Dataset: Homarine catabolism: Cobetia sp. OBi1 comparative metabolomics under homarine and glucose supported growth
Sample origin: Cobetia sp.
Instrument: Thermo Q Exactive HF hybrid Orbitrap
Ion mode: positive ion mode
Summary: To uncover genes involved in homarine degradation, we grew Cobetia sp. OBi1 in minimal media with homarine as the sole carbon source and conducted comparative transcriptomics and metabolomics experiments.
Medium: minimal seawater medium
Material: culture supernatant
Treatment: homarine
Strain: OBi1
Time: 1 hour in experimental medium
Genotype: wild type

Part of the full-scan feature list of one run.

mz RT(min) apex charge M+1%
462.147 15.66 1.8e4 - -
212.986 15.66 1.8e4 - -
124.087 15.68 2.0e5 - -
122.007 15.68 1.9e5 - -
143.082 15.68 2.9e4 - -
143.154 15.70 2.0e4 - -
241.019 15.71 2.3e4 - -
148.087 15.73 1.8e4 - -
256.984 15.73 1.8e4 - -
172.116 15.76 2.1e4 - -
102.092 15.77 1.4e5 - -
95.050 15.77 9.1e4 - -
120.056 15.77 3.2e4 - -
102.022 15.77 2.3e4 - -
199.054 15.77 1.9e4 - -
102.067 15.79 2.5e4 - -
85.052 15.79 2.5e4 - -
97.051 15.79 2.0e4 - -
72.082 15.81 1.4e5 - -
80.050 15.82 1.6e5 - -
363.925 15.82 1.9e4 - -
140.144 15.82 1.8e4 - -
82.538 15.84 2.3e4 - -
149.060 15.84 2.0e4 - -
97.065 15.85 2.5e4 - -
145.986 15.85 2.3e4 - -
173.993 15.85 2.0e4 - -
202.998 15.85 2.0e4 - -
375.117 15.90 2.0e4 - -
101.080 15.91 1.9e4 - -
411.990 15.93 2.2e4 - -
95.050 15.96 9.4e4 - -
125.082 15.98 6.5e4 - -
75.101 15.99 1.5e5 - -
96.045 15.99 1.3e5 - -
152.082 16.01 2.1e4 - -
84.081 16.03 1.9e4 - -
102.092 16.06 1.2e5 - -
360.181 16.06 1.9e4 - -
212.986 16.06 1.9e4 - -
318.080 16.07 2.3e4 - -
101.026 16.07 1.9e4 - -
328.979 16.07 1.9e4 - -
159.031 16.10 2.6e4 - -
288.290 16.10 2.1e4 - -
135.077 16.10 2.1e4 - -
73.077 16.13 1.2e5 - -
234.078 16.13 1.9e4 - -
95.050 16.20 9.2e4 - -
128.107 16.23 2.2e4 - -
124.087 16.27 1.8e5 - -
102.092 16.27 1.1e5 - -
151.087 16.29 1.9e4 - -
285.005 16.29 1.8e4 - -
284.989 16.30 1.9e4 - -
124.087 16.34 1.7e5 - -
120.056 16.40 1.9e4 - -
72.045 16.40 1.9e4 - -
115.087 16.41 1.9e5 - -
73.533 16.41 2.4e4 - -
130.061 16.41 1.8e4 - -
124.087 16.43 1.8e5 - -
119.082 16.46 3.9e4 - -
227.018 16.46 2.0e4 - -
152.092 16.48 2.6e4 - -
118.035 16.48 1.9e4 - -
95.050 16.49 8.0e4 - -
226.022 16.49 1.8e4 - -
202.998 16.52 2.1e4 - -
288.290 16.54 2.1e4 - -
113.060 16.55 1.9e4 - -
227.361 16.55 1.9e4 - -
319.115 16.58 2.1e4 - -
175.054 16.58 1.9e4 - -
95.050 16.60 8.8e4 - -
140.986 16.60 2.0e4 - -
118.087 16.65 1.5e5 - -
143.049 16.66 1.2e5 - -
123.081 16.66 2.4e4 - -
173.993 16.66 1.9e4 - -
167.107 16.68 2.1e4 - -
157.134 16.68 1.9e4 - -
249.103 16.68 1.8e4 - -
98.995 16.69 2.1e4 - -
158.015 16.69 2.0e4 - -
133.097 16.71 4.0e4 - -
303.959 16.71 2.2e4 - -
95.050 16.73 1.1e5 - -
94.547 16.73 3.9e4 - -
341.104 16.74 2.0e4 - -
136.950 16.76 1.9e4 - -
170.998 16.77 2.0e4 - -
241.019 16.79 2.8e4 - -
71.050 16.79 2.1e4 - -
328.979 16.80 1.9e4 - -
168.044 16.83 2.2e4 - -
160.023 16.83 2.1e4 - -
209.154 16.85 2.0e4 - -
112.062 16.90 1.8e5 - -
102.092 16.90 1.5e5 - -
96.056 16.90 6.9e4 - -
120.056 16.90 3.5e4 - -
85.052 16.90 3.0e4 - -
70.041 16.90 2.1e4 - -
283.070 16.91 2.5e4 - -
149.082 16.91 2.1e4 - -
136.076 16.91 1.9e4 - -
80.050 16.93 1.6e5 - -
128.954 16.93 1.4e5 - -
317.079 16.93 2.2e4 - -
314.998 16.93 1.9e4 - -
118.087 16.94 1.7e5 - -
96.045 16.94 1.5e5 - -
95.050 16.94 1.0e5 - -
120.973 16.94 9.9e4 - -
124.076 16.94 2.8e4 - -
66.035 16.94 2.1e4 - -
135.102 16.94 1.9e4 - -
202.922 16.96 2.8e4 - -
178.963 16.96 2.0e4 - -
200.043 16.97 2.3e4 - -
129.066 16.97 1.9e4 - -
341.104 16.99 2.2e4 - -
211.170 16.99 2.0e4 - -
152.082 16.99 1.9e4 - -
188.128 16.99 1.8e4 - -
415.212 17.00 2.4e4 - -
126.078 17.00 2.3e4 - -
334.090 17.02 2.8e4 - -
245.969 17.02 1.8e4 - -
179.064 17.05 1.9e4 - -
213.160 17.08 2.1e4 - -
128.107 17.08 2.0e4 - -
129.103 17.10 2.6e4 - -
279.124 17.10 2.1e4 - -
117.066 17.10 1.9e4 - -
95.050 17.11 1.0e5 - -
236.954 17.11 2.6e4 - -
84.045 17.11 2.0e4 - -
136.950 17.11 1.9e4 - -
139.988 17.13 1.2e5 - -
227.360 17.13 2.1e4 - -
306.953 17.13 2.0e4 - -
208.021 17.13 1.9e4 - -
151.097 17.14 2.1e4 - -
301.068 17.16 2.8e4 - -
135.077 17.19 1.9e4 - -
304.992 17.21 1.8e4 - -
120.973 17.24 1.1e5 - -
284.164 17.24 2.1e4 - -
124.087 17.25 1.8e5 - -
72.045 17.27 2.0e4 - -
142.052 17.30 9.9e4 - -
148.112 17.30 2.3e4 - -
188.942 17.30 1.9e4 - -
141.001 17.32 1.8e5 - -
114.067 17.32 2.1e4 - -
437.926 17.32 2.0e4 - -
318.080 17.32 1.9e4 - -
102.092 17.33 1.3e5 - -
221.987 17.33 2.1e4 - -
284.988 17.35 2.3e4 - -
85.052 17.35 2.0e4 - -
96.045 17.38 1.8e5 - -
139.052 17.38 1.1e5 - -
239.985 17.38 3.7e4 - -
227.359 17.38 3.2e4 - -
143.082 17.38 2.5e4 - -
152.082 17.38 2.4e4 - -
226.937 17.38 2.4e4 - -
200.043 17.38 2.1e4 - -
193.159 17.38 2.1e4 - -
148.087 17.38 1.9e4 - -
140.005 17.39 2.2e4 - -
170.118 17.39 2.1e4 - -
125.091 17.41 2.1e4 - -
101.026 17.41 1.9e4 - -
245.969 17.42 1.9e4 - -
71.050 17.44 1.9e4 - -
213.160 17.44 1.8e4 - -
239.965 17.46 2.6e4 - -
154.948 17.46 2.5e4 - -
297.961 17.46 2.4e4 - -
314.002 17.46 2.0e4 - -
120.973 17.47 1.1e5 - -
201.039 17.47 2.6e4 - -
188.128 17.47 2.0e4 - -
130.098 17.49 2.4e4 - -
157.134 17.49 1.8e4 - -
261.947 17.50 3.7e4 - -
136.076 17.50 1.9e4 - -
164.128 17.52 2.3e4 - -
137.984 17.53 7.9e4 - -
226.022 17.53 2.2e4 - -
222.025 17.53 2.1e4 - -
128.954 17.55 1.4e5 - -
96.045 17.55 1.3e5 - -
143.049 17.55 1.2e5 - -
240.023 17.55 2.5e4 - -
283.070 17.55 2.1e4 - -
